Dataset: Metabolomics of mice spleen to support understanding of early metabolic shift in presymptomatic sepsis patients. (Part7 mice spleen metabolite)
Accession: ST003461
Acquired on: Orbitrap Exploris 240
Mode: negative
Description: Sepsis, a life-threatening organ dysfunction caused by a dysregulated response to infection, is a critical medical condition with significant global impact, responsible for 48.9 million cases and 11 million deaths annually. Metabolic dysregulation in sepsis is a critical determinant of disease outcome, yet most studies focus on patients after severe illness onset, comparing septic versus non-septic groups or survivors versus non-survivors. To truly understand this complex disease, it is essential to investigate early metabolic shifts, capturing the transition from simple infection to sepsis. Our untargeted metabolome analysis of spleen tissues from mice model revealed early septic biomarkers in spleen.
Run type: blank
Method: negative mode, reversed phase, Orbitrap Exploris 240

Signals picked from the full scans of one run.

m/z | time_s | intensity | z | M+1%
336.821 | 2 | 7.4e4 | - | -
349.829 | 4 | 7.5e4 | - | -
209.922 | 4 | 3.1e4 | - | -
257.819 | 4 | 2.7e4 | - | -
466.758 | 4 | 2.4e4 | - | -
209.834 | 5 | 8.3e4 | - | -
197.808 | 6 | 4.3e4 | - | -
228.846 | 6 | 4.2e4 | - | -
150.876 | 6 | 2.5e4 | - | -
165.844 | 7 | 3.8e4 | - | -
255.822 | 7 | 3.6e4 | - | -
123.878 | 7 | 6.4e4 | - | -
159.897 | 7 | 4.5e4 | - | -
464.761 | 7 | 3.9e4 | - | -
342.833 | 7 | 3.6e4 | - | -
126.874 | 7 | 3.0e4 | - | -
195.811 | 7 | 2.8e4 | - | -
165.933 | 7 | 2.3e4 | - | -
216.870 | 8 | 3.3e4 | - | -
330.850 | 8 | 2.4e4 | - | -
150.983 | 9 | 9.2e4 | - | -
108.989 | 9 | 4.4e4 | - | -
328.894 | 9 | 3.5e4 | - | -
210.879 | 9 | 2.8e4 | - | -
188.933 | 10 | 8.8e4 | - | -
184.957 | 10 | 6.6e4 | - | -
209.927 | 10 | 4.2e4 | - | -
646.686 | 10 | 3.3e4 | - | -
486.786 | 10 | 2.7e4 | - | -
162.934 | 10 | 2.6e4 | - | -
276.874 | 10 | 2.2e4 | - | -
654.720 | 11 | 6.8e4 | 1 | 30
219.952 | 11 | 6.4e4 | - | -
525.808 | 11 | 4.9e4 | - | -
509.798 | 11 | 4.9e4 | - | -
660.710 | 11 | 3.2e4 | - | -
451.808 | 11 | 2.9e4 | - | -
106.944 | 11 | 2.9e4 | - | -
497.813 | 11 | 2.8e4 | - | -
346.827 | 11 | 2.8e4 | - | -
613.717 | 11 | 2.4e4 | - | -
480.813 | 11 | 2.4e4 | - | -
341.835 | 11 | 2.3e4 | - | -
188.942 | 12 | 7.4e4 | - | -
346.865 | 12 | 5.8e4 | - | -
538.747 | 12 | 3.3e4 | - | -
88.933 | 12 | 2.8e4 | - | -
235.910 | 12 | 2.6e4 | - | -
148.939 | 12 | 2.5e4 | - | -
300.832 | 12 | 2.5e4 | - | -
119.932 | 12 | 2.5e4 | - | -
148.943 | 12 | 2.3e4 | - | -
362.875 | 12 | 9.5e4 | 1 | 22
554.720 | 12 | 9.4e4 | - | -
453.786 | 12 | 9.3e4 | - | -
232.931 | 12 | 8.8e4 | - | -
335.862 | 12 | 7.8e4 | - | -
498.784 | 12 | 7.2e4 | - | -
100.904 | 12 | 6.4e4 | - | -
163.929 | 12 | 5.5e4 | - | -
100.953 | 12 | 5.4e4 | - | -
316.870 | 12 | 5.0e4 | - | -
104.929 | 12 | 4.8e4 | - | -
229.937 | 12 | 4.4e4 | - | -
340.854 | 12 | 4.1e4 | - | -
123.911 | 12 | 3.9e4 | - | -
322.879 | 12 | 3.8e4 | - | -
321.872 | 12 | 3.8e4 | - | -
420.790 | 12 | 3.4e4 | - | -
108.936 | 12 | 3.3e4 | - | -
566.720 | 12 | 3.0e4 | 1 | 55
552.724 | 12 | 3.0e4 | - | -
447.814 | 12 | 3.0e4 | - | -
327.831 | 12 | 2.9e4 | - | -
421.796 | 12 | 2.7e4 | - | -
325.833 | 12 | 2.5e4 | - | -
449.792 | 12 | 2.4e4 | - | -
196.805 | 12 | 2.4e4 | - | -
159.916 | 12 | 2.4e4 | - | -
334.864 | 13 | 9.7e4 | - | -
328.827 | 13 | 8.9e4 | - | -
611.718 | 13 | 8.0e4 | 1 | 28
121.913 | 13 | 8.0e4 | - | -
330.887 | 13 | 7.9e4 | - | -
148.919 | 13 | 7.3e4 | - | -
262.858 | 13 | 7.3e4 | - | -
207.919 | 13 | 6.9e4 | - | -
484.789 | 13 | 5.6e4 | - | -
408.789 | 13 | 5.5e4 | - | -
153.900 | 13 | 5.4e4 | - | -
92.920 | 13 | 5.3e4 | - | -
252.830 | 13 | 5.0e4 | - | -
203.906 | 13 | 4.5e4 | - | -
270.866 | 13 | 4.4e4 | - | -
280.869 | 13 | 4.2e4 | - | -
418.796 | 13 | 3.5e4 | - | -
292.869 | 13 | 3.5e4 | - | -
185.947 | 13 | 3.3e4 | - | -
258.916 | 13 | 3.1e4 | - | -
264.874 | 13 | 3.0e4 | - | -
306.868 | 13 | 2.9e4 | - | -
101.952 | 13 | 2.5e4 | - | -
178.904 | 13 | 2.5e4 | - | -
330.827 | 13 | 2.5e4 | - | -
294.869 | 13 | 2.4e4 | - | -
340.836 | 13 | 2.3e4 | - | -
416.797 | 14 | 8.3e4 | - | -
161.885 | 14 | 5.2e4 | - | -
212.882 | 14 | 5.1e4 | - | -
556.719 | 14 | 4.3e4 | - | -
142.897 | 14 | 3.3e4 | - | -
492.794 | 14 | 3.0e4 | - | -
241.083 | 14 | 2.3e4 | - | -
285.909 | 14 | 4.9e4 | - | -
263.866 | 14 | 4.8e4 | - | -
476.818 | 14 | 3.8e4 | - | -
301.885 | 14 | 3.3e4 | - | -
344.829 | 14 | 3.0e4 | - | -
297.827 | 15 | 3.3e4 | - | -
260.838 | 15 | 3.0e4 | - | -
324.835 | 15 | 2.6e4 | - | -
128.878 | 16 | 8.2e4 | - | -
178.880 | 16 | 8.2e4 | - | -
138.907 | 16 | 7.9e4 | - | -
138.860 | 16 | 7.8e4 | - | -
159.887 | 16 | 7.4e4 | - | -
298.835 | 16 | 6.8e4 | - | -
210.885 | 16 | 6.5e4 | - | -
342.871 | 16 | 5.6e4 | - | -
147.942 | 16 | 4.7e4 | - | -
316.801 | 16 | 4.4e4 | - | -
198.803 | 16 | 4.1e4 | - | -
562.728 | 16 | 4.0e4 | - | -
318.798 | 16 | 3.9e4 | - | -
343.870 | 16 | 3.5e4 | - | -
253.773 | 16 | 3.5e4 | - | -
345.868 | 16 | 3.4e4 | - | -
180.879 | 16 | 3.4e4 | - | -
191.932 | 16 | 3.3e4 | - | -
257.768 | 16 | 3.2e4 | - | -
193.877 | 16 | 3.2e4 | - | -
361.857 | 16 | 3.1e4 | - | -
199.887 | 16 | 2.5e4 | - | -
144.894 | 16 | 2.3e4 | - | -
255.770 | 16 | 5.2e4 | - | -
320.858 | 16 | 3.5e4 | - | -
406.768 | 16 | 2.7e4 | - | -
149.887 | 16 | 2.3e4 | - | -
318.867 | 16 | 2.3e4 | - | -
599.718 | 17 | 3.0e4 | - | -
236.759 | 18 | 6.1e4 | - | -
339.838 | 18 | 3.7e4 | - | -
564.727 | 18 | 2.4e4 | - | -
200.940 | 18 | 2.2e4 | - | -
152.951 | 18 | 2.2e4 | - | -
336.836 | 19 | 5.2e4 | - | -
126.952 | 19 | 3.0e4 | - | -
332.843 | 19 | 2.3e4 | - | -
138.871 | 19 | 2.2e4 | - | -
169.945 | 20 | 3.6e4 | - | -
119.931 | 20 | 2.9e4 | - | -
414.801 | 20 | 2.4e4 | - | -
172.938 | 22 | 4.4e4 | - | -
460.799 | 22 | 2.2e4 | - | -
142.947 | 23 | 5.2e4 | - | -
98.957 | 23 | 2.3e4 | - | -
161.926 | 24 | 4.0e4 | - | -
462.797 | 24 | 3.3e4 | - | -
200.933 | 26 | 7.6e4 | - | -
215.926 | 26 | 4.3e4 | - | -
117.936 | 27 | 4.7e4 | - | -
168.946 | 27 | 3.7e4 | - | -
539.788 | 27 | 2.6e4 | - | -
199.936 | 28 | 6.7e4 | - | -
424.805 | 29 | 2.4e4 | - | -
166.051 | 30 | 3.9e4 | - | -
100.905 | 30 | 3.3e4 | - | -
387.794 | 30 | 2.9e4 | - | -
171.941 | 30 | 2.9e4 | - | -
383.851 | 31 | 2.5e4 | - | -
455.759 | 32 | 4.2e4 | - | -
107.907 | 32 | 2.8e4 | - | -
658.716 | 32 | 2.3e4 | - | -
171.904 | 32 | 2.8e4 | - | -
218.868 | 32 | 2.3e4 | - | -
188.908 | 33 | 3.0e4 | - | -
543.803 | 34 | 2.8e4 | - | -
247.885 | 35 | 2.3e4 | - | -
459.799 | 37 | 3.4e4 | - | -
145.941 | 39 | 5.7e4 | - | -
464.796 | 39 | 3.4e4 | - | -
87.925 | 41 | 4.4e4 | - | -
261.851 | 41 | 2.2e4 | - | -
155.910 | 42 | 6.4e4 | - | -
151.897 | 42 | 4.1e4 | - | -
224.921 | 42 | 2.9e4 | - | -
313.869 | 42 | 2.4e4 | - | -
119.908 | 42 | 2.3e4 | - | -
469.782 | 48 | 2.5e4 | - | -
102.934 | 51 | 9.1e4 | - | -
227.879 | 51 | 2.4e4 | - | -
203.889 | 51 | 2.4e4 | - | -
218.867 | 53 | 2.9e4 | - | -
275.919 | 57 | 9.5e4 | - | -
265.890 | 57 | 8.8e4 | - | -
352.853 | 57 | 8.6e4 | - | -
303.913 | 57 | 8.2e4 | - | -
252.916 | 57 | 8.0e4 | - | -
119.907 | 57 | 7.7e4 | - | -
99.926 | 57 | 4.3e4 | - | -
115.921 | 57 | 3.6e4 | - | -
217.871 | 57 | 3.5e4 | - | -
130.936 | 57 | 3.4e4 | - | -
101.934 | 57 | 3.3e4 | - | -
228.897 | 57 | 3.0e4 | - | -
158.939 | 57 | 2.8e4 | - | -
299.919 | 57 | 2.4e4 | - | -
660.709 | 57 | 2.3e4 | - | -
244.884 | 57 | 2.3e4 | - | -
350.858 | 57 | 2.3e4 | - | -
138.899 | 57 | 2.2e4 | - | -
248.887 | 60 | 2.3e4 | - | -
304.914 | 60 | 5.8e4 | - | -
466.817 | 60 | 4.9e4 | - | -
437.814 | 60 | 3.2e4 | - | -
310.857 | 60 | 2.7e4 | - | -
482.811 | 60 | 2.3e4 | - | -
158.908 | 61 | 5.3e4 | - | -
365.884 | 61 | 3.5e4 | - | -
208.934 | 61 | 3.0e4 | - | -
178.949 | 61 | 2.5e4 | - | -
322.887 | 61 | 2.4e4 | - | -
220.909 | 62 | 7.0e4 | - | -
102.934 | 63 | 8.7e4 | - | -
258.916 | 65 | 2.9e4 | - | -
416.847 | 65 | 2.7e4 | - | -
168.836 | 66 | 6.9e4 | - | -
187.861 | 66 | 4.9e4 | - | -
215.874 | 66 | 3.1e4 | - | -
189.858 | 66 | 4.2e4 | - | -
217.902 | 66 | 3.8e4 | - | -
183.848 | 66 | 3.7e4 | - | -
128.870 | 66 | 3.6e4 | - | -
174.829 | 66 | 2.8e4 | - | -
318.798 | 66 | 2.7e4 | - | -
324.764 | 66 | 2.6e4 | - | -
314.735 | 67 | 9.0e4 | - | -
283.856 | 67 | 8.4e4 | - | -
167.841 | 67 | 8.1e4 | - | -
157.863 | 67 | 7.9e4 | - | -
171.879 | 67 | 7.5e4 | - | -
141.868 | 67 | 6.8e4 | - | -
158.847 | 67 | 6.4e4 | - | -
223.839 | 67 | 5.6e4 | - | -
200.851 | 67 | 5.2e4 | - | -
191.867 | 67 | 4.9e4 | - | -
159.860 | 67 | 4.9e4 | - | -
201.071 | 67 | 4.3e4 | - | -
143.865 | 67 | 4.0e4 | - | -
322.767 | 67 | 3.4e4 | - | -
185.875 | 67 | 3.4e4 | - | -
184.856 | 67 | 3.4e4 | - | -
166.833 | 67 | 3.1e4 | - | -
220.845 | 67 | 3.0e4 | - | -
222.842 | 67 | 2.8e4 | - | -
202.848 | 67 | 2.7e4 | - | -
256.822 | 67 | 2.6e4 | - | -
186.853 | 67 | 2.6e4 | - | -
232.764 | 68 | 8.7e4 | - | -
267.848 | 68 | 6.8e4 | - | -
173.876 | 68 | 5.6e4 | - | -
285.853 | 68 | 5.1e4 | - | -
234.761 | 68 | 4.9e4 | - | -
230.766 | 68 | 3.8e4 | - | -
217.851 | 68 | 3.0e4 | - | -
261.816 | 69 | 7.4e4 | - | -
269.846 | 69 | 2.9e4 | - | -
416.797 | 69 | 4.4e4 | - | -
216.871 | 70 | 4.3e4 | - | -
169.907 | 71 | 8.0e4 | - | -
152.905 | 71 | 2.5e4 | - | -
122.894 | 72 | 9.8e4 | - | -
265.890 | 72 | 9.6e4 | - | -
148.879 | 72 | 9.1e4 | - | -
210.879 | 72 | 7.8e4 | - | -
99.926 | 72 | 7.3e4 | - | -
101.934 | 72 | 6.7e4 | - | -
244.884 | 72 | 6.4e4 | - | -
232.859 | 72 | 6.3e4 | - | -
130.936 | 72 | 5.7e4 | - | -
224.921 | 72 | 5.5e4 | - | -
115.921 | 72 | 5.4e4 | - | -
214.893 | 72 | 4.4e4 | - | -
121.905 | 72 | 4.3e4 | - | -
234.856 | 72 | 4.2e4 | - | -
106.944 | 72 | 4.1e4 | - | -
195.907 | 72 | 4.1e4 | - | -
147.947 | 72 | 3.6e4 | - | -
124.891 | 72 | 3.3e4 | - | -
127.942 | 72 | 2.4e4 | - | -
103.920 | 72 | 5.5e4 | - | -
251.002 | 73 | 4.7e4 | - | -
249.994 | 73 | 2.8e4 | - | -
205.936 | 75 | 5.5e4 | - | -
145.941 | 77 | 5.4e4 | - | -
100.905 | 77 | 2.4e4 | - | -
464.795 | 78 | 2.5e4 | - | -
208.934 | 82 | 3.2e4 | - | -
159.869 | 83 | 7.7e4 | - | -
209.927 | 83 | 3.1e4 | - | -
334.864 | 83 | 3.1e4 | - | -
214.879 | 83 | 2.4e4 | - | -
164.836 | 84 | 9.3e4 | - | -
257.914 | 84 | 8.2e4 | - | -
98.907 | 84 | 8.0e4 | - | -
349.868 | 84 | 7.7e4 | - | -
138.907 | 84 | 7.7e4 | - | -
183.848 | 84 | 7.3e4 | - | -
153.900 | 84 | 7.1e4 | - | -
212.882 | 84 | 6.9e4 | - | -
339.838 | 84 | 5.7e4 | - | -
210.950 | 84 | 5.6e4 | - | -
238.858 | 84 | 5.3e4 | - | -
92.920 | 84 | 5.2e4 | - | -
308.865 | 84 | 5.2e4 | - | -
149.887 | 84 | 5.0e4 | - | -
185.845 | 84 | 4.9e4 | - | -
258.916 | 84 | 4.9e4 | - | -
285.909 | 84 | 4.7e4 | - | -
228.960 | 84 | 4.6e4 | - | -
163.929 | 84 | 4.3e4 | - | -
138.860 | 84 | 4.1e4 | - | -
240.855 | 84 | 4.0e4 | - | -
207.919 | 84 | 3.8e4 | - | -
199.887 | 84 | 2.9e4 | - | -
152.979 | 84 | 2.7e4 | - | -
203.906 | 84 | 2.7e4 | - | -
342.871 | 84 | 2.3e4 | - | -
334.838 | 84 | 7.8e4 | 1 | 18
189.858 | 84 | 7.2e4 | - | -
248.887 | 84 | 6.3e4 | - | -
197.890 | 84 | 6.0e4 | - | -
193.877 | 84 | 5.6e4 | - | -
232.764 | 84 | 4.4e4 | - | -
204.897 | 84 | 3.1e4 | - | -
159.887 | 84 | 2.9e4 | - | -
100.905 | 84 | 2.9e4 | - | -
215.926 | 84 | 2.9e4 | - | -
234.761 | 84 | 2.6e4 | - | -
326.830 | 85 | 6.9e4 | - | -
328.828 | 85 | 3.8e4 | - | -
298.835 | 85 | 2.6e4 | - | -
316.801 | 85 | 2.5e4 | - | -
230.766 | 85 | 2.2e4 | - | -
237.924 | 86 | 5.8e4 | - | -
229.892 | 86 | 4.2e4 | - | -
254.976 | 86 | 4.2e4 | - | -
183.905 | 86 | 2.2e4 | - | -
318.798 | 86 | 2.2e4 | - | -
343.995 | 87 | 6.9e4 | - | -
119.908 | 88 | 4.6e4 | - | -
217.871 | 89 | 2.5e4 | - | -
566.721 | 91 | 2.5e4 | - | -
164.895 | 93 | 9.8e4 | - | -
158.893 | 93 | 8.9e4 | - | -
188.888 | 93 | 7.7e4 | - | -
146.931 | 93 | 6.8e4 | - | -
136.902 | 93 | 6.6e4 | - | -
469.781 | 93 | 6.5e4 | - | -
187.889 | 93 | 6.1e4 | - | -
93.909 | 93 | 4.4e4 | - | -
181.907 | 93 | 4.4e4 | - | -
161.926 | 93 | 4.3e4 | - | -
295.882 | 93 | 4.3e4 | - | -
192.890 | 93 | 4.2e4 | - | -
512.794 | 93 | 4.0e4 | - | -
189.889 | 93 | 3.8e4 | - | -
203.889 | 93 | 3.7e4 | - | -
114.918 | 93 | 3.6e4 | - | -
191.936 | 93 | 3.4e4 | - | -
342.825 | 93 | 3.4e4 | - | -
432.792 | 93 | 3.0e4 | - | -
213.918 | 93 | 2.9e4 | - | -
208.977 | 93 | 2.8e4 | - | -
467.787 | 93 | 2.7e4 | - | -
502.780 | 93 | 2.5e4 | - | -
459.799 | 93 | 2.4e4 | - | -
457.784 | 93 | 2.4e4 | - | -
609.724 | 93 | 2.2e4 | - | -
313.869 | 93 | 2.2e4 | - | -
102.934 | 93 | 9.1e4 | - | -
498.785 | 93 | 8.0e4 | 1 | 16
125.899 | 93 | 7.2e4 | - | -
184.890 | 93 | 6.1e4 | - | -
611.718 | 93 | 5.3e4 | - | -
657.717 | 93 | 4.8e4 | - | -
186.888 | 93 | 3.9e4 | - | -
654.720 | 93 | 3.8e4 | - | -
162.934 | 93 | 3.2e4 | - | -
332.796 | 93 | 3.0e4 | - | -
